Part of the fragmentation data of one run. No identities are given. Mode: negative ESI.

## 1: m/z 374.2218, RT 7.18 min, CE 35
56.0566 17
61.9880 34
102.9566 100
131.9529 16
183.9279 17
267.8794 18
282.3455 21

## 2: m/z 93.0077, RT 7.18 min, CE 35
54.1531 100
54.4022 87
54.9609 100
55.8678 100
56.8016 88
62.4930 84
63.1789 90
65.1272 86
71.2984 96
72.2108 93
79.6474 89
84.5025 95

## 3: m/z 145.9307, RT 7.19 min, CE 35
51.0309 27
61.9880 100
94.0805 29
121.9687 31

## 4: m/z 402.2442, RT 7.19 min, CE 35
61.9881 100
110.9425 9
129.9754 37
163.0210 5
197.8899 5
299.2245 6

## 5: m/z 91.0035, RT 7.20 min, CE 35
51.9092 97
68.1019 100
74.9292 87
75.0271 98

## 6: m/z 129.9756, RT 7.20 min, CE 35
61.9881 100

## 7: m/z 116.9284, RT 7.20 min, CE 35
59.8362 6
73.0291 21
83.2081 5
91.7556 6
99.9255 100
113.3420 6
116.9283 75

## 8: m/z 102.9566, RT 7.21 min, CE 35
57.5213 82
60.9432 95
68.6837 78
68.6886 100
74.5143 89
75.6101 80
87.3963 89
95.0285 82

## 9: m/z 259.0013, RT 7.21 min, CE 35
58.9586 30
61.9881 38
68.9155 15
68.9343 18
100.9623 15
102.9486 100
126.9434 18
127.0790 20
146.9382 71
154.9922 100
174.9983 59
188.2140 19
221.8427 18

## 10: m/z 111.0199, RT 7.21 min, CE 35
50.0643 67
69.9261 90
74.0021 69
77.9917 76
78.9586 81
98.8703 62
111.0195 100

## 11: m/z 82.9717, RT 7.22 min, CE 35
67.6465 99
68.6618 92
69.1109 100
75.5142 97

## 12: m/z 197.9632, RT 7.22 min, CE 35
61.9881 100
129.9753 4
143.0161 3
149.9738 4
149.9806 4
150.0029 5
175.0124 3

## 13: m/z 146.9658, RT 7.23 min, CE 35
61.9881 100

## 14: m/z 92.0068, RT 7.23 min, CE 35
54.2638 98
62.5330 76
77.0201 86
82.7020 100

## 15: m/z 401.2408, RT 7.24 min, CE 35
61.9881 100
98.0340 6
112.9851 17
129.9754 52
203.0371 6
288.1019 6
297.1811 6

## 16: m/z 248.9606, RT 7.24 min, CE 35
60.9535 6
92.9194 8
112.9854 100
136.9098 6

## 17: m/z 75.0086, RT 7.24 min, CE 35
57.6879 26
59.6025 26
75.0083 100

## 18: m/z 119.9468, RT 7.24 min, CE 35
50.9824 6
53.2635 6
53.2650 6
61.9881 100
72.3011 5
72.5986 6
75.3911 6
78.1201 6
80.7778 7
85.0172 5
96.5591 6
103.2576 6

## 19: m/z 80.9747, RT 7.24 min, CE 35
71.1088 100

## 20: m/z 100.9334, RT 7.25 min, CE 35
50.4240 80
53.4979 69
61.6497 74
61.9959 80
72.8036 78
80.6429 100
86.1222 81
87.7363 79
89.1166 86

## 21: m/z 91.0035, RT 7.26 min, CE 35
78.7240 100

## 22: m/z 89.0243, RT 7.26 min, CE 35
51.6132 17
52.1474 18
55.7496 14
56.1447 16
57.0991 19
64.9149 16
89.0242 100

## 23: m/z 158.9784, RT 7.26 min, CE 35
68.9954 22
102.9884 100
130.9834 77
148.0014 10

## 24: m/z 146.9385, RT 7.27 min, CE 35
61.9881 100

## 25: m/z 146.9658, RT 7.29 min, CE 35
61.9881 100

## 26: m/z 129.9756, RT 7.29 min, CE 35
61.9881 100

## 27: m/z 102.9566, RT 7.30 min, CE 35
52.8138 81
58.9347 100
69.3019 79
72.1786 84
72.6580 87
79.1708 92

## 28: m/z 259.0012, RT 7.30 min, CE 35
58.9585 15
61.9879 25
71.0825 13
72.0371 16
94.1126 15
102.9485 100
114.9604 14
131.0201 13
146.9383 71
154.9924 84
155.8565 15
158.0465 15
174.9985 60
175.1356 16
238.2737 14

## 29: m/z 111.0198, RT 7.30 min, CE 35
50.2354 83
52.7969 77
61.2409 88
62.3985 77
64.0269 84
64.3432 92
65.1640 100
74.2297 84
74.5073 71
77.0677 78
79.1636 93
90.4959 81
91.2855 77
98.1172 85
106.1571 99

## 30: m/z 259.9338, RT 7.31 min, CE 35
61.9881 100
113.0856 10
149.9765 16
149.9905 13
150.0111 17
150.0178 17
154.9922 24
163.9511 16
191.9461 26
203.0313 11

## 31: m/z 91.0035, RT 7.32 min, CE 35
50.6593 84
50.8738 75
55.2074 89
56.8593 70
59.5637 71
60.7610 100
68.7777 83
79.2172 76
83.7887 75

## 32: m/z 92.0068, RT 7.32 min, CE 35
51.3493 88
55.9886 94
72.3701 80
88.9520 100

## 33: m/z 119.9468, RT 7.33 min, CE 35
57.0397 6
61.9881 100
68.0665 5
89.0869 6

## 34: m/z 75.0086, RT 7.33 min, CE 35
55.3684 25
72.7336 25
75.0083 100

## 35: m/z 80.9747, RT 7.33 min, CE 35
53.9533 100
55.1448 91
57.9673 93
65.8445 85
65.9171 81
67.4110 80
72.3728 90
74.6192 84

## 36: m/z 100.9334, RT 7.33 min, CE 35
52.9352 100
53.3737 97
53.5635 78
67.3503 96
71.4860 99
75.1881 98

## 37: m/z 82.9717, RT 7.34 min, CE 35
53.1896 74
53.8884 85
57.1075 78
59.3909 100
73.9056 84

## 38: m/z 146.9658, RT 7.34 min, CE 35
61.9881 100

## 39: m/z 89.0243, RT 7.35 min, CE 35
57.9976 18
59.9327 18
77.9938 15
89.0242 100

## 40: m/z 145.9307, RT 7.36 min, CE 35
61.9881 100
126.5345 17
142.7969 18

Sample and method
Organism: Vibrio cholerae
Mass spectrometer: Thermo Fusion Orbitrap
Run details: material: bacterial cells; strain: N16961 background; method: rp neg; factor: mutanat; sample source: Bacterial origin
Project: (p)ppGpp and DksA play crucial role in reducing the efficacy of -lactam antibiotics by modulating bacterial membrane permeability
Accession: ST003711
